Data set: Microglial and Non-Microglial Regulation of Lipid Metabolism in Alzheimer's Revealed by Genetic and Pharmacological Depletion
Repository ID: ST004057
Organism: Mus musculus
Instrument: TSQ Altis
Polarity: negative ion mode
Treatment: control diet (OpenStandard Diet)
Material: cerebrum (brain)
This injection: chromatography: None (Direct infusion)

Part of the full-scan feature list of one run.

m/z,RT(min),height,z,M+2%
988.6,0.51,3.0e4,-,-
963.8,0.51,2.9e4,-,-
674.6,0.52,7.2e4,-,-
683.0,0.52,6.9e4,-,-
832.7,0.52,6.8e4,-,-
892.6,0.52,6.1e4,-,-
640.7,0.52,6.0e4,-,-
734.7,0.52,5.6e4,-,-
636.7,0.52,5.4e4,-,-
639.1,0.52,5.4e4,-,-
990.4,0.52,4.9e4,-,-
753.1,0.52,4.7e4,-,-
911.1,0.52,4.3e4,1,-
870.1,0.52,4.2e4,-,-
661.5,0.52,3.9e4,-,-
985.8,0.52,3.2e4,-,-
978.9,0.52,2.4e4,-,-
693.1,0.53,9.8e4,-,-
675.2,0.53,6.5e4,-,-
681.8,0.53,6.5e4,-,-
617.5,0.53,6.0e4,-,-
662.9,0.53,5.2e4,-,-
967.5,0.53,5.1e4,-,-
956.8,0.53,5.0e4,-,-
828.5,0.53,5.0e4,-,-
943.0,0.53,4.6e4,-,-
875.6,0.53,4.4e4,-,-
645.8,0.53,4.4e4,-,-
919.7,0.53,4.2e4,-,-
972.4,0.53,4.1e4,-,-
996.0,0.53,3.7e4,-,-
896.8,0.53,3.6e4,-,-
969.4,0.53,3.4e4,-,-
891.9,0.53,3.4e4,-,-
988.3,0.53,2.7e4,-,-
678.4,0.55,1.7e5,-,-
844.6,0.55,9.4e4,1,-
632.8,0.55,9.1e4,1,-
729.1,0.55,7.2e4,-,-
812.5,0.55,7.1e4,-,-
818.3,0.55,7.1e4,1,-
667.7,0.55,6.0e4,-,-
649.0,0.55,5.6e4,-,-
933.6,0.55,5.0e4,-,-
799.3,0.55,5.0e4,-,-
634.3,0.55,5.0e4,-,-
860.0,0.55,4.9e4,-,-
646.2,0.55,4.7e4,-,-
831.4,0.55,4.3e4,-,-
951.0,0.55,4.3e4,-,-
904.6,0.55,4.1e4,-,-
932.7,0.55,4.0e4,-,-
945.6,0.55,3.8e4,-,-
965.7,0.55,3.4e4,-,-
980.3,0.55,2.9e4,-,-
798.7,0.56,9.0e4,-,-
673.6,0.56,8.4e4,-,-
620.0,0.56,7.7e4,-,-
740.5,0.56,7.3e4,-,-
721.5,0.56,5.3e4,-,-
787.5,0.56,5.1e4,-,-
635.1,0.56,4.8e4,-,-
691.1,0.56,4.8e4,-,-
735.2,0.56,4.7e4,-,-
682.2,0.56,4.6e4,-,-
705.9,0.56,4.5e4,-,-
618.4,0.56,4.3e4,-,-
923.3,0.56,3.2e4,-,-
915.6,0.56,3.2e4,-,-
613.5,0.57,7.2e4,-,-
811.6,0.57,6.6e4,-,-
906.6,0.57,6.2e4,1,-
785.6,0.57,6.1e4,-,-
644.9,0.57,5.8e4,-,-
800.7,0.57,5.8e4,-,-
676.2,0.57,5.5e4,-,-
880.5,0.57,5.4e4,-,-
877.4,0.57,5.2e4,-,-
659.1,0.57,5.0e4,-,-
850.7,0.57,5.0e4,-,-
830.3,0.57,4.9e4,-,-
942.6,0.57,4.4e4,-,-
869.5,0.57,4.4e4,-,-
738.0,0.57,4.0e4,-,-
959.6,0.57,3.4e4,-,-
941.2,0.57,2.8e4,-,-
716.5,0.59,1.3e5,1,-
606.0,0.59,7.0e4,-,-
878.7,0.59,6.7e4,-,-
839.3,0.59,5.6e4,-,-
869.1,0.59,5.4e4,-,-
648.6,0.59,5.2e4,-,-
881.4,0.59,5.1e4,-,-
759.2,0.59,4.9e4,-,-
601.2,0.59,4.5e4,-,-
856.8,0.59,4.5e4,-,-
939.0,0.59,3.6e4,-,-
965.2,0.59,3.3e4,-,-
962.7,0.59,3.2e4,-,-
926.0,0.59,2.8e4,-,-
